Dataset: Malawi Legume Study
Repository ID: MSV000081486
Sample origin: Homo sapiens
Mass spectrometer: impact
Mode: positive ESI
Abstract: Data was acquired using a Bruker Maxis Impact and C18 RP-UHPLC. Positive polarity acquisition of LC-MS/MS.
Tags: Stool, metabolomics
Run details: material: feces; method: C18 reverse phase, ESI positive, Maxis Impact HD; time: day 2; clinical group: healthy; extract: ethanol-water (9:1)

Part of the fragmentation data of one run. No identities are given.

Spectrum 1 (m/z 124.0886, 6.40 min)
82.065 2
83.060 1
84.054 2
109.045 3
116.972 3
124.088 100

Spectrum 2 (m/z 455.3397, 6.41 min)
85.104 4
97.065 5
117.040 5
133.104 4
139.089 4
140.067 4
141.071 3
188.024 3
194.085 5
198.052 4
205.130 4
208.061 4
216.022 5
216.064 5
221.085 3
239.236 6
279.117 3
282.282 11
283.243 4
285.241 6
296.292 4
312.912 3
313.276 100
314.279 19
315.299 3
337.110 4
353.168 4
357.242 10
365.100 4
373.188 5
375.245 6
394.257 5
429.699 4
433.167 5
436.289 22
455.340 51

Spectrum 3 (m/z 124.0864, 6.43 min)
106.647 2
124.087 100

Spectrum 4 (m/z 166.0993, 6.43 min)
84.961 11
124.088 69
125.075 16
125.984 5
148.086 7
149.131 8
149.811 7
150.064 8
166.099 100

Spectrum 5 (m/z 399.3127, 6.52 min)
85.029 21
118.056 7
127.114 4
134.033 5
137.131 5
140.065 6
158.063 5
182.954 7
194.932 6
197.003 6
212.168 5
226.954 6
239.241 5
260.022 4
267.230 6
286.281 5
288.056 7
317.085 4
317.205 4
323.667 9
336.996 5
337.112 7
337.994 4
341.277 12
356.223 6
357.231 10
373.235 4
397.318 7
399.312 100

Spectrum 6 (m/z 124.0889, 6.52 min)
123.093 10
124.040 5
124.087 100

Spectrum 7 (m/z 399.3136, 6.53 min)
85.030 12
115.964 4
121.085 5
123.043 3
123.069 5
125.058 4
144.102 5
179.962 4
239.243 5
288.944 6
295.786 3
299.261 4
306.893 5
314.962 4
337.116 4
339.223 8
341.144 4
346.989 6
363.299 4
375.210 4
383.297 4
397.184 4
399.312 100

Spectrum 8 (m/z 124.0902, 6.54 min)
83.061 2
83.943 2
95.085 2
100.028 2
106.847 3
107.061 2
124.087 100

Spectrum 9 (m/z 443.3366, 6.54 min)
121.106 4
134.994 5
159.066 4
161.131 5
165.093 9
165.114 5
175.150 6
191.029 5
195.183 5
203.182 5
204.117 5
217.202 5
221.166 5
235.211 4
240.093 6
247.196 6
251.076 6
276.970 5
299.710 9
300.265 10
303.020 4
313.960 5
336.959 6
345.065 5
345.280 6
368.225 7
371.225 7
398.186 5
404.012 5
411.367 8
422.718 5
423.298 5
423.366 11
441.318 5
441.375 13
443.335 100

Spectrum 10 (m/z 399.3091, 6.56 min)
85.028 11
121.067 4
149.133 4
197.060 4
212.031 3
243.054 5
253.259 4
257.256 4
265.259 3
285.099 3
296.306 4
315.242 4
326.035 3
326.092 3
329.127 4
337.002 4
341.265 7
343.224 3
347.101 4
353.237 4
357.686 3
363.060 3
370.823 5
377.981 5
379.230 3
380.974 4
381.286 3
396.319 4
397.224 3
399.312 100

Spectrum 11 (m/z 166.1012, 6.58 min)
81.044 8
84.044 16
84.950 9
88.992 10
120.983 9
124.087 82
125.081 10
143.992 11
145.002 8
150.068 6
162.024 11
166.100 100

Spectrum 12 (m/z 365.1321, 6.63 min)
148.114 5
233.153 6
239.005 6
253.928 6
296.047 4
301.160 8
337.177 5
361.180 5
363.345 5
365.137 100

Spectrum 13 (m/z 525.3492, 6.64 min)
75.046 6
88.041 11
89.062 5
105.055 6
106.053 6
117.083 5
122.071 7
133.082 8
155.966 9
177.116 7
177.167 8
179.149 6
184.070 13
186.128 11
191.985 6
207.135 6
229.002 5
292.226 6
315.215 6
323.093 6
327.202 8
339.294 5
341.309 27
342.311 11
355.320 6
421.274 11
476.981 7
479.153 7
508.318 13
509.436 6
520.975 6
522.455 6
523.286 5
523.366 17
523.475 7
525.354 100

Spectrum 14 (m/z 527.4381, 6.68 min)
85.101 11
89.062 29
129.055 11
133.086 15
140.069 8
141.142 12
161.095 10
165.096 10
177.112 19
184.076 11
185.082 11
221.139 19
224.952 11
229.196 9
239.154 8
255.044 12
298.917 10
312.300 15
322.973 11
327.209 100
328.209 35
338.128 11
339.213 10
339.288 13
341.226 24
341.307 28
345.237 11
347.200 14
352.278 9
441.250 9
442.117 12
485.108 10
506.279 9
508.303 9
525.350 50
525.859 13

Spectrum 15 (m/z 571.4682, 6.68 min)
117.092 15
133.086 100
135.007 13
140.069 14
146.054 13
169.108 15
177.116 32
180.107 22
196.866 11
217.073 15
240.084 12
242.018 16
282.153 15
296.813 17
301.973 15
308.003 13
313.234 14
313.271 53
313.882 14
314.286 23
317.233 13
321.912 13
371.226 68
392.442 12
413.272 17
421.248 11
421.361 12
435.198 13
451.044 11
456.445 13
467.227 11
506.849 15
527.434 18
553.413 15
555.229 15
571.461 17

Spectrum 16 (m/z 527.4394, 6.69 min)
82.947 8
89.059 26
90.065 14
133.087 32
149.046 8
152.972 10
169.031 7
173.021 8
177.112 8
180.873 9
184.070 6
203.113 8
249.070 10
268.954 7
273.910 10
279.153 10
280.301 7
283.179 10
300.970 6
327.204 100
328.205 16
338.213 8
341.312 25
356.305 8
382.827 9
411.176 11
415.220 6
464.965 8
466.333 9
509.364 8
510.147 7
510.333 12
524.385 8
525.360 26
525.863 23
527.438 12

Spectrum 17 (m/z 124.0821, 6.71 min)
84.057 100
116.973 81

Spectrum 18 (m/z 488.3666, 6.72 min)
116.069 5
119.087 4
129.071 3
145.995 5
166.083 4
177.883 5
190.024 5
218.925 5
230.867 5
239.241 4
249.066 6
270.318 5
280.091 8
284.153 5
303.041 3
313.276 5
317.151 5
317.944 6
337.102 8
346.057 4
367.308 7
381.289 5
391.306 4
408.741 8
419.796 8
447.257 3
448.846 4
472.324 4
474.290 4
475.182 4
485.303 4
486.253 4
488.369 100

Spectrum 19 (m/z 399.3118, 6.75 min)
84.013 1
85.027 4
111.111 1
122.135 1
125.035 1
144.100 1
157.087 1
163.088 1
165.058 1
175.019 1
204.056 1
231.073 3
262.010 1
266.136 1
282.167 1
287.112 1
287.137 4
292.274 1
297.019 1
299.137 1
305.147 1
314.279 1
317.961 1
329.080 1
329.192 1
337.215 1
357.010 1
361.204 1
368.659 1
397.186 1
397.293 1
397.360 1
399.310 100

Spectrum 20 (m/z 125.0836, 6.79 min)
83.056 80
84.077 100
120.979 83
123.093 93

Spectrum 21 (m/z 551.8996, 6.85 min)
101.075 36
118.088 27
135.050 28
144.104 21
147.119 29
166.127 24
182.076 18
186.125 100
187.124 20
242.081 18
244.163 22
245.146 22
255.159 31
259.933 17
264.913 21
276.957 24
288.919 19
300.988 28
313.143 27
323.232 18
327.969 29
329.751 26
349.261 17
360.253 24
367.937 18
377.279 21
405.253 21
423.212 17
437.012 18
449.029 22
453.257 21
486.126 17
492.139 17
504.933 19
506.009 17
549.417 23

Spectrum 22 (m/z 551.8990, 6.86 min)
81.032 87
117.093 100
123.045 49
123.083 74
123.115 59
164.932 56
174.133 85
175.134 77
185.850 100
191.105 51
204.016 56
215.140 72
221.127 59
233.177 56
235.967 77
241.161 59
244.169 59
272.178 74
273.180 54
285.927 74
287.053 85
293.147 56
308.016 85
369.999 49
371.012 72
380.840 54
400.039 51
482.309 54
516.324 49
543.870 54
548.355 54
549.295 64
549.409 56
550.221 82
550.395 51
551.899 72

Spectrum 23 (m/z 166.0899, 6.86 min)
84.959 5
124.055 7
124.089 100
125.072 3
125.091 7
135.999 7
147.029 4
148.089 6
150.066 4

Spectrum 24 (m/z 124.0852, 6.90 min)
83.060 3
84.044 1
84.961 1
109.042 1
124.088 100

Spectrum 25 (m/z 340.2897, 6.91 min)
81.065 5
84.041 6
90.975 4
105.029 6
124.083 5
151.146 6
153.059 5
163.078 10
171.113 5
174.094 5
265.253 6
269.130 4
283.257 4
287.057 5
294.901 5
324.930 7
338.112 100
338.174 9

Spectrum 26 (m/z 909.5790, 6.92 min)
87.043 6
150.996 5
180.100 7
255.143 6
256.125 5
372.129 5
387.881 6
397.125 6
435.182 5
485.333 5
489.242 7
519.258 5
529.232 6
547.366 4
577.245 4
578.185 6
597.922 6
654.964 5
666.299 4
678.099 6
709.215 5
747.490 6
751.006 5
751.058 5
785.199 5
790.974 5
795.082 4
817.607 4
847.504 6
863.587 11
864.585 7
905.644 8
906.653 11
907.532 6
907.611 6
909.590 100

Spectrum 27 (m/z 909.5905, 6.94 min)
87.041 12
128.953 4
140.065 4
145.050 4
145.083 5
184.072 5
207.001 6
239.936 4
240.972 5
301.964 5
327.232 5
330.000 7
373.269 7
388.105 5
401.873 4
427.134 5
457.902 5
485.287 7
490.800 6
577.243 4
606.403 4
670.835 5
691.466 5
743.917 5
770.355 5
824.023 5
863.590 5
864.459 6
865.579 9
894.496 4
905.626 6
905.671 6
906.652 5
907.600 4
907.651 11
909.588 100

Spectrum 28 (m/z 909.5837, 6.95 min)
88.050 7
131.115 4
146.093 4
161.021 4
174.139 14
182.124 4
237.119 4
304.983 5
317.032 6
317.062 5
345.251 6
368.891 4
391.168 4
408.893 4
411.008 6
440.162 5
466.246 4
474.940 4
546.755 4
555.346 4
578.282 4
588.270 4
598.043 4
671.212 5
703.289 4
756.541 4
780.964 4
841.796 4
863.577 18
866.500 5
905.621 7
906.638 15
907.569 4
907.635 5
907.669 4
909.586 100

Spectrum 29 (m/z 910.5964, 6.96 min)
87.045 10
135.001 18
138.058 19
152.965 15
154.066 15
203.125 17
208.005 11
228.149 15
261.172 15
297.129 11
299.138 15
302.947 14
331.219 14
361.171 15
363.203 15
391.927 12
404.910 15
493.244 12
507.151 11
590.933 11
620.194 12
629.359 15
655.015 15
674.132 11
711.024 12
721.221 11
791.310 11
794.135 11
834.853 18
863.590 30
868.696 11
881.263 11
906.561 12
906.671 20
907.680 18
910.594 100

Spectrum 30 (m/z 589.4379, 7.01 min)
103.077 5
113.060 8
123.076 6
128.953 10
161.131 5
172.097 6
180.100 20
181.111 6
184.076 7
193.127 9
211.132 7
240.132 6
241.127 5
269.921 6
289.215 6
299.134 5
301.127 5
303.173 5
303.198 8
329.067 5
333.164 8
337.099 5
343.129 8
343.167 62
344.178 20
379.334 6
408.982 7
456.981 5
463.339 6
468.264 12
483.052 8
489.166 5
501.034 6
586.241 7
587.253 12
589.436 100

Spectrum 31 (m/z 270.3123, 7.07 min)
83.073 61
88.033 59
133.098 100
156.184 46
158.141 41
181.089 35
187.106 39
189.111 70
205.193 39
230.127 50
230.149 70
244.143 41

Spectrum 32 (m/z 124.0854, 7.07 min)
83.060 1
108.046 1
124.088 100

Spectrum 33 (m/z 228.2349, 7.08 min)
83.086 4
89.065 4
90.977 7
97.065 3
122.106 5
146.964 3
149.086 4
149.992 4
158.973 4
167.025 4
185.010 3
187.003 4
187.985 3
211.097 4
228.235 100

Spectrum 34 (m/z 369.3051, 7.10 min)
93.029 4
93.070 6
100.115 4
122.029 3
125.029 4
129.056 4
132.014 4
132.107 5
133.109 3
136.087 5
138.955 2
147.118 3
161.133 3
165.164 3
181.044 3
193.095 7
205.042 3
206.141 4
213.117 4
247.170 3
253.143 3
310.209 2
316.274 4
325.214 4
326.905 3
335.117 4
348.422 4
367.145 4
367.212 6
369.303 100

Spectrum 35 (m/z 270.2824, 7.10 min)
85.102 70
131.056 16
132.986 20
151.110 14
158.154 20
173.084 18
192.779 13
207.934 13
228.211 20
230.140 43
234.035 23
245.114 18
246.979 13
253.126 25
253.983 24
268.251 20
270.284 100

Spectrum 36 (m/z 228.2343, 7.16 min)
90.976 4
98.098 4
111.115 4
114.974 3
123.119 4
130.122 3
142.994 3
144.006 3
149.070 4
161.040 3
172.094 3
228.235 100

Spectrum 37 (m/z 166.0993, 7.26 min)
84.043 4
124.089 100
125.084 19
126.077 4
138.115 4
148.088 4
166.099 76

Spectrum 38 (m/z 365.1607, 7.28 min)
111.118 61
140.975 69
153.056 75
158.968 61
200.007 50
306.183 61
307.203 92
346.030 56
346.322 78
348.924 100
363.321 44

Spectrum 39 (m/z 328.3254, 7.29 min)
85.102 7
97.102 9
104.004 5
135.005 6
149.058 6
151.983 6
155.097 4
182.090 6
209.009 7
231.185 5
267.152 5
267.273 10
284.035 3
310.307 3
311.299 4
312.299 6
326.274 4
328.327 100

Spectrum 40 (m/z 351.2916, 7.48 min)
90.976 6
123.081 6
151.099 11
166.096 5
191.016 5
221.118 9
230.144 11
244.116 5
246.055 9
249.115 7
256.240 6
267.290 5
283.119 7
292.265 9
332.192 8
348.832 6
349.160 11
349.184 19
351.290 100
